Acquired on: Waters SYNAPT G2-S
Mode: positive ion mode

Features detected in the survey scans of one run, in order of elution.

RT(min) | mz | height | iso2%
3.97 | 245.116 | 4.7e2 | -
4.03 | 461.103 | 1.1e3 | -
4.03 | 341.159 | 3.7e2 | -
4.03 | 138.990 | 2.9e2 | -
4.03 | 103.956 | 2.7e2 | -
4.03 | 273.167 | 2.6e2 | -
4.09 | 326.196 | 1.3e3 | -
4.09 | 287.090 | 1.2e3 | -
4.09 | 281.068 | 6.0e2 | -
4.09 | 135.082 | 5.5e2 | -
4.09 | 171.100 | 3.9e2 | -
4.17 | 409.146 | 1.4e3 | -
4.17 | 451.194 | 1.2e3 | -
4.17 | 473.197 | 1.1e3 | -
4.17 | 136.932 | 9.9e2 | -
4.17 | 191.941 | 8.4e2 | -
4.17 | 233.115 | 7.0e2 | -
4.17 | 231.102 | 4.5e2 | -
4.17 | 117.960 | 4.3e2 | -
4.17 | 414.266 | 3.2e2 | -
4.22 | 215.127 | 1.8e3 | -
4.22 | 140.069 | 1.7e3 | -
4.22 | 167.106 | 1.6e3 | -
4.22 | 158.962 | 9.5e2 | -
4.22 | 187.112 | 2.1e2 | -
4.30 | 267.120 | 1.7e3 | -
4.30 | 169.058 | 1.4e3 | -
4.30 | 159.117 | 9.7e2 | -
4.30 | 237.110 | 8.4e2 | -
4.30 | 157.101 | 6.0e2 | -
4.30 | 261.130 | 4.4e2 | -
4.30 | 161.133 | 3.4e2 | -
4.30 | 173.131 | 3.3e2 | -
4.36 | 209.115 | 1.6e3 | -
4.36 | 247.133 | 1.4e3 | -
4.36 | 275.127 | 1.3e3 | -
4.36 | 231.138 | 6.7e2 | -
4.36 | 219.137 | 5.5e2 | -
4.36 | 201.127 | 5.2e2 | -
4.36 | 283.151 | 4.5e2 | -
4.44 | 149.133 | 1.6e3 | -
4.44 | 235.133 | 1.2e3 | -
4.44 | 147.117 | 1.1e3 | -
4.44 | 275.092 | 9.6e2 | -
4.44 | 195.138 | 8.8e2 | -
4.44 | 301.162 | 7.7e2 | -
4.44 | 203.070 | 6.6e2 | -
4.44 | 235.168 | 5.5e2 | -
4.44 | 455.187 | 5.2e2 | -
4.44 | 175.148 | 3.8e2 | -
4.50 | 223.072 | 1.7e3 | -
4.50 | 233.152 | 9.9e2 | -
4.50 | 451.153 | 8.2e2 | -
4.50 | 309.166 | 6.9e2 | -
4.50 | 387.160 | 6.9e2 | -
4.50 | 177.128 | 5.5e2 | -
4.50 | 161.059 | 5.4e2 | -
4.50 | 130.008 | 3.2e2 | -
4.55 | 227.126 | 1.0e3 | -
4.55 | 193.132 | 5.6e2 | -
4.55 | 116.951 | 4.8e2 | -
4.63 | 253.195 | 1.8e3 | -
4.63 | 291.121 | 1.3e3 | -
4.63 | 183.117 | 1.0e3 | -
4.63 | 273.109 | 8.7e2 | -
4.63 | 155.086 | 6.0e2 | -
4.63 | 179.107 | 4.2e2 | -
4.63 | 277.106 | 2.4e2 | -
4.69 | 229.141 | 1.5e3 | -
4.69 | 279.121 | 4.3e2 | -
4.69 | 211.111 | 3.2e2 | -
4.77 | 268.910 | 1.5e3 | -
4.77 | 283.165 | 1.3e3 | -
4.77 | 163.075 | 1.2e3 | -
4.77 | 229.087 | 7.5e2 | -
4.77 | 250.900 | 4.8e2 | -
4.77 | 116.976 | 4.6e2 | -
4.77 | 309.936 | 3.7e2 | -
4.77 | 293.149 | 3.1e2 | -
4.77 | 223.131 | 2.4e2 | -
4.83 | 413.140 | 1.6e3 | -
4.83 | 159.957 | 1.1e3 | -
4.83 | 409.182 | 1.1e3 | -
4.83 | 167.918 | 9.7e2 | -
4.83 | 486.231 | 9.0e2 | -
4.83 | 112.956 | 8.7e2 | -
4.83 | 209.939 | 8.2e2 | -
4.83 | 130.967 | 7.8e2 | -
4.83 | 142.967 | 7.5e2 | -
4.83 | 223.907 | 6.4e2 | -
4.83 | 279.095 | 6.1e2 | -
4.83 | 102.014 | 5.5e2 | -
4.83 | 192.948 | 4.9e2 | -
4.83 | 131.951 | 4.6e2 | -
4.83 | 184.885 | 3.7e2 | -
4.83 | 150.914 | 2.8e2 | -
4.83 | 309.178 | 2.7e2 | -
4.83 | 222.959 | 2.1e2 | -
4.83 | 177.959 | 1.9e2 | -
4.90 | 125.987 | 1.2e3 | -
4.90 | 457.203 | 9.2e2 | -
4.90 | 223.169 | 5.8e2 | -
4.90 | 214.918 | 3.6e2 | -
4.96 | 289.102 | 1.4e3 | -
4.96 | 180.103 | 1.1e3 | -
4.96 | 305.185 | 1.1e3 | -
4.96 | 247.133 | 1.1e3 | -
4.96 | 149.097 | 1.0e3 | -
4.96 | 191.936 | 4.1e2 | -
4.96 | 445.109 | 3.5e2 | -
4.96 | 101.940 | 3.5e2 | -
4.96 | 179.917 | 2.8e2 | -
4.96 | 213.111 | 2.2e2 | -
5.02 | 114.972 | 7.0e2 | -
5.02 | 181.085 | 5.5e2 | -
5.02 | 209.928 | 3.9e2 | -
5.02 | 345.179 | 3.8e2 | -
5.02 | 135.044 | 3.3e2 | -
5.02 | 156.890 | 2.1e2 | -
5.10 | 126.972 | 1.1e3 | -
5.10 | 151.923 | 1.0e3 | -
5.10 | 218.928 | 9.7e2 | -
5.10 | 177.055 | 6.1e2 | -
5.10 | 467.187 | 4.0e2 | -
5.10 | 247.891 | 3.4e2 | -
5.10 | 427.156 | 3.0e2 | -
5.10 | 227.885 | 1.8e2 | -
5.10 | 357.840 | 1.8e2 | -
5.15 | 236.939 | 1.0e3 | -
5.15 | 117.935 | 1.0e3 | -
5.15 | 208.944 | 8.3e2 | -
5.15 | 344.151 | 4.5e2 | -
5.15 | 191.071 | 2.5e2 | -
5.15 | 197.907 | 2.1e2 | -
5.15 | 112.967 | 1.8e2 | -
5.23 | 125.097 | 1.6e3 | -
5.23 | 297.167 | 1.2e3 | -
5.23 | 370.222 | 8.8e2 | -
5.23 | 286.921 | 4.6e2 | -
5.23 | 196.912 | 3.3e2 | -
5.23 | 179.064 | 3.2e2 | -
5.23 | 137.964 | 1.5e2 | -
5.29 | 223.094 | 1.2e3 | -
5.29 | 245.894 | 7.3e2 | -
5.29 | 239.060 | 6.5e2 | -
5.29 | 245.076 | 6.3e2 | -
5.29 | 102.955 | 2.1e2 | -
5.29 | 210.035 | 1.9e2 | -
5.37 | 363.103 | 1.7e3 | -
5.37 | 407.129 | 1.1e3 | -
5.37 | 141.959 | 1.0e3 | -
5.37 | 331.209 | 9.3e2 | -
5.37 | 191.941 | 8.5e2 | -
5.37 | 237.934 | 5.1e2 | -
5.37 | 156.043 | 4.4e2 | -
5.37 | 193.917 | 3.9e2 | -
5.37 | 316.212 | 3.4e2 | -
5.37 | 138.990 | 3.1e2 | -
5.37 | 269.079 | 2.4e2 | -
5.43 | 115.055 | 1.4e3 | -
5.43 | 133.065 | 8.2e2 | -
5.43 | 111.969 | 4.0e2 | -
5.43 | 166.959 | 3.0e2 | -
5.43 | 152.986 | 2.3e2 | -
5.43 | 309.083 | 2.2e2 | -
5.48 | 137.095 | 1.0e3 | -
5.48 | 159.078 | 9.0e2 | -
5.48 | 181.933 | 5.4e2 | -
5.48 | 103.955 | 3.6e2 | -
5.56 | 124.957 | 3.5e2 | -
5.62 | 247.097 | 8.6e2 | -
5.62 | 345.189 | 6.0e2 | -
5.62 | 415.154 | 3.5e2 | -
5.62 | 173.983 | 2.7e2 | -
5.70 | 137.060 | 1.5e3 | -
5.70 | 425.142 | 1.5e3 | -
5.70 | 273.166 | 7.2e2 | -
5.70 | 447.124 | 5.4e2 | -
5.75 | 201.129 | 1.3e3 | -
5.75 | 473.199 | 7.4e2 | -
5.83 | 301.161 | 8.3e2 | -
5.89 | 153.068 | 1.4e3 | -
5.89 | 203.107 | 1.3e3 | -
5.89 | 236.168 | 1.0e3 | -
5.89 | 229.158 | 8.7e2 | -
5.89 | 161.060 | 5.5e2 | -
5.95 | 217.122 | 1.5e3 | -
5.95 | 281.136 | 1.0e3 | -
5.95 | 239.127 | 8.7e2 | -
5.95 | 255.156 | 7.6e2 | -
5.95 | 195.087 | 6.2e2 | -
5.95 | 453.166 | 5.4e2 | -
5.95 | 488.250 | 5.0e2 | -
5.95 | 182.058 | 3.8e2 | -
6.03 | 401.176 | 1.3e3 | -
6.03 | 467.185 | 8.8e2 | -
6.03 | 543.279 | 8.2e2 | -
6.03 | 179.071 | 4.3e2 | -
6.09 | 269.189 | 1.4e3 | -
6.09 | 274.112 | 1.3e3 | -
6.09 | 121.065 | 1.1e3 | -
6.09 | 433.147 | 1.1e3 | -
6.09 | 471.219 | 1.1e3 | -
6.09 | 219.138 | 9.9e2 | -
6.09 | 145.065 | 9.7e2 | -
6.09 | 241.195 | 8.8e2 | -
6.17 | 131.086 | 1.8e3 | -
6.17 | 551.282 | 1.6e3 | -
6.17 | 435.162 | 1.6e3 | -
6.17 | 105.070 | 1.4e3 | -
6.17 | 179.106 | 1.1e3 | -
6.17 | 165.055 | 1.0e3 | -
6.17 | 279.093 | 8.4e2 | -
6.17 | 185.116 | 7.2e2 | -
6.17 | 277.106 | 7.0e2 | -
6.23 | 221.154 | 1.8e3 | -
6.23 | 223.169 | 1.7e3 | -
6.23 | 205.159 | 1.5e3 | -
6.23 | 315.178 | 1.3e3 | -
6.23 | 211.148 | 1.1e3 | -
6.23 | 317.149 | 8.9e2 | -
6.23 | 122.028 | 7.4e2 | -
6.23 | 169.102 | 6.6e2 | -
6.23 | 259.096 | 6.3e2 | -
6.23 | 187.113 | 5.9e2 | -
6.23 | 303.121 | 5.3e2 | -
6.23 | 245.117 | 5.2e2 | -
6.31 | 115.055 | 1.8e3 | -
6.31 | 171.117 | 1.8e3 | -
6.31 | 167.107 | 1.8e3 | -
6.31 | 275.127 | 1.7e3 | -
6.31 | 185.133 | 1.6e3 | -
6.31 | 281.172 | 1.6e3 | -
6.31 | 118.066 | 1.4e3 | -
6.31 | 203.143 | 1.1e3 | -
6.31 | 175.149 | 1.0e3 | -
6.31 | 309.167 | 9.9e2 | -
6.31 | 317.136 | 8.3e2 | -
6.31 | 189.128 | 7.1e2 | -
6.31 | 225.164 | 6.3e2 | -
6.31 | 215.144 | 6.1e2 | -
6.31 | 227.143 | 5.8e2 | -
6.37 | 503.224 | 1.6e3 | -
6.37 | 151.112 | 1.5e3 | -
6.37 | 401.215 | 9.3e2 | -
6.37 | 305.186 | 9.0e2 | -
6.37 | 499.215 | 7.9e2 | -
6.37 | 331.189 | 6.7e2 | -
6.43 | 283.151 | 1.8e3 | -
6.43 | 135.081 | 1.2e3 | -
6.43 | 325.161 | 1.1e3 | -
6.43 | 163.112 | 1.0e3 | -
6.43 | 313.179 | 8.8e2 | -
6.43 | 195.138 | 7.6e2 | -
6.43 | 355.137 | 7.6e2 | -
6.43 | 173.096 | 6.6e2 | -
6.43 | 351.214 | 5.6e2 | -
6.51 | 297.182 | 1.6e3 | -
6.51 | 180.102 | 1.4e3 | -
6.51 | 265.141 | 1.1e3 | -
6.51 | 205.122 | 1.1e3 | -
6.51 | 249.147 | 1.0e3 | -
6.51 | 277.215 | 7.0e2 | -
6.57 | 109.102 | 1.4e3 | -
6.57 | 333.205 | 9.4e2 | -
6.57 | 344.189 | 8.9e2 | -
6.57 | 531.218 | 8.6e2 | -
6.57 | 302.141 | 6.8e2 | -
6.57 | 351.178 | 6.3e2 | -
6.65 | 193.122 | 1.5e3 | -
6.65 | 177.128 | 1.1e3 | -
6.65 | 247.169 | 1.1e3 | -
6.65 | 305.174 | 1.0e3 | -
6.71 | 481.203 | 1.6e3 | -
6.71 | 147.117 | 1.6e3 | -
6.71 | 318.172 | 1.6e3 | -
6.71 | 207.175 | 1.5e3 | -
6.71 | 483.219 | 1.3e3 | -
6.71 | 175.112 | 1.1e3 | -
6.71 | 261.185 | 9.3e2 | -
6.71 | 303.158 | 9.1e2 | -
6.71 | 315.194 | 8.4e2 | -
6.71 | 163.075 | 8.2e2 | -
6.71 | 539.281 | 7.6e2 | -
6.79 | 300.159 | 1.7e3 | -
6.79 | 275.123 | 1.0e3 | -
6.79 | 333.168 | 6.0e2 | -
6.85 | 144.992 | 1.7e3 | -
6.85 | 323.182 | 1.5e3 | -
6.85 | 427.231 | 1.3e3 | -
6.85 | 309.204 | 1.2e3 | -
6.85 | 347.183 | 1.1e3 | -
6.85 | 393.223 | 1.1e3 | -
6.85 | 349.198 | 9.9e2 | -
6.85 | 171.118 | 8.4e2 | -
6.85 | 334.171 | 6.3e2 | -
6.85 | 137.097 | 6.0e2 | -
6.91 | 179.143 | 1.8e3 | -
6.91 | 283.241 | 1.3e3 | -
6.91 | 249.185 | 8.8e2 | -
6.99 | 149.133 | 1.4e3 | -
6.99 | 227.179 | 7.6e2 | -
6.99 | 207.138 | 7.0e2 | -
6.99 | 181.072 | 5.7e2 | -
7.04 | 511.249 | 1.7e3 | -
7.04 | 271.168 | 1.6e3 | -
7.04 | 267.171 | 1.3e3 | -
7.04 | 217.122 | 1.0e3 | -
7.04 | 181.122 | 5.5e2 | -
7.12 | 483.252 | 1.2e3 | -
7.12 | 259.094 | 1.0e3 | -
7.12 | 519.255 | 7.4e2 | -
7.12 | 377.228 | 6.5e2 | -
7.12 | 469.238 | 6.3e2 | -
7.12 | 467.224 | 5.7e2 | -
7.12 | 207.111 | 5.4e2 | -
7.12 | 321.241 | 4.0e2 | -
7.12 | 220.110 | 3.3e2 | -
7.12 | 301.142 | 3.2e2 | -
7.18 | 343.173 | 1.3e3 | -
7.18 | 308.207 | 1.0e3 | -
7.26 | 533.310 | 1.5e3 | -
7.26 | 383.168 | 1.4e3 | -
7.26 | 515.301 | 1.2e3 | -
7.26 | 339.176 | 6.1e2 | -
7.26 | 158.154 | 5.4e2 | -
7.26 | 479.263 | 3.9e2 | -
7.26 | 143.960 | 3.2e2 | -
7.32 | 517.234 | 4.7e2 | -
7.32 | 140.996 | 3.5e2 | -
7.32 | 419.202 | 3.3e2 | -
7.38 | 165.091 | 1.5e3 | -
7.38 | 395.167 | 1.0e3 | -
7.38 | 203.180 | 1.0e3 | -
7.38 | 171.120 | 2.6e2 | -
7.46 | 441.185 | 2.5e2 | -
7.51 | 245.079 | 1.7e3 | -
7.51 | 493.276 | 1.5e3 | -
7.59 | 323.183 | 6.5e2 | -
7.65 | 317.135 | 1.1e3 | -
7.65 | 232.987 | 1.5e2 | -
7.73 | 141.984 | 1.2e3 | -
7.73 | 293.172 | 1.1e3 | -
7.73 | 228.269 | 7.8e2 | -
7.73 | 367.211 | 7.1e2 | -
7.73 | 220.114 | 4.0e2 | -
7.73 | 287.101 | 2.2e2 | -
7.78 | 385.177 | 8.7e2 | -
7.78 | 239.090 | 6.0e2 | -
7.78 | 336.250 | 3.9e2 | -
7.78 | 182.963 | 2.4e2 | -
7.84 | 117.960 | 7.9e2 | -
7.84 | 311.222 | 3.2e2 | -
7.84 | 220.936 | 2.1e2 | -
7.84 | 109.102 | 2.0e2 | -
7.92 | 258.279 | 1.7e3 | -
7.92 | 149.096 | 1.3e3 | -
7.92 | 124.965 | 1.2e3 | -
7.92 | 235.167 | 8.9e2 | -
7.92 | 174.089 | 4.8e2 | -
7.92 | 265.178 | 3.5e2 | -
7.92 | 226.158 | 2.3e2 | -
7.92 | 331.207 | 2.2e2 | -
7.92 | 414.274 | 1.7e2 | -
7.98 | 293.210 | 1.1e3 | -
7.98 | 133.064 | 1.0e3 | -
7.98 | 186.185 | 9.4e2 | -
7.98 | 253.142 | 5.6e2 | -
7.98 | 237.145 | 5.1e2 | -
7.98 | 247.167 | 4.4e2 | -
7.98 | 112.967 | 3.9e2 | -
7.98 | 102.955 | 3.1e2 | -
7.98 | 488.279 | 2.7e2 | -
7.98 | 323.219 | 1.8e2 | -
8.06 | 115.965 | 1.7e3 | -
8.06 | 351.214 | 1.1e3 | -
8.06 | 259.167 | 9.6e2 | -
8.06 | 283.187 | 6.3e2 | -
8.06 | 165.991 | 4.8e2 | -
8.06 | 209.153 | 3.2e2 | -
8.06 | 185.118 | 2.5e2 | -
8.06 | 466.298 | 2.5e2 | -
8.06 | 305.153 | 2.4e2 | -
8.06 | 138.055 | 2.1e2 | -
8.11 | 354.284 | 1.4e3 | -
8.11 | 325.197 | 4.7e2 | -
8.11 | 308.204 | 2.7e2 | -
8.11 | 291.190 | 2.4e2 | -
8.11 | 277.215 | 2.4e2 | -
8.11 | 221.114 | 2.0e2 | -
8.19 | 256.299 | 6.6e2 | -
8.19 | 156.042 | 4.5e2 | -
8.19 | 268.300 | 3.8e2 | -
8.19 | 209.191 | 2.3e2 | -
8.19 | 101.964 | 2.1e2 | -
8.19 | 116.963 | 2.0e2 | -
8.25 | 436.343 | 9.5e2 | -
8.25 | 271.187 | 8.3e2 | -
8.25 | 100.511 | 5.0e2 | -
8.25 | 291.195 | 2.8e2 | -
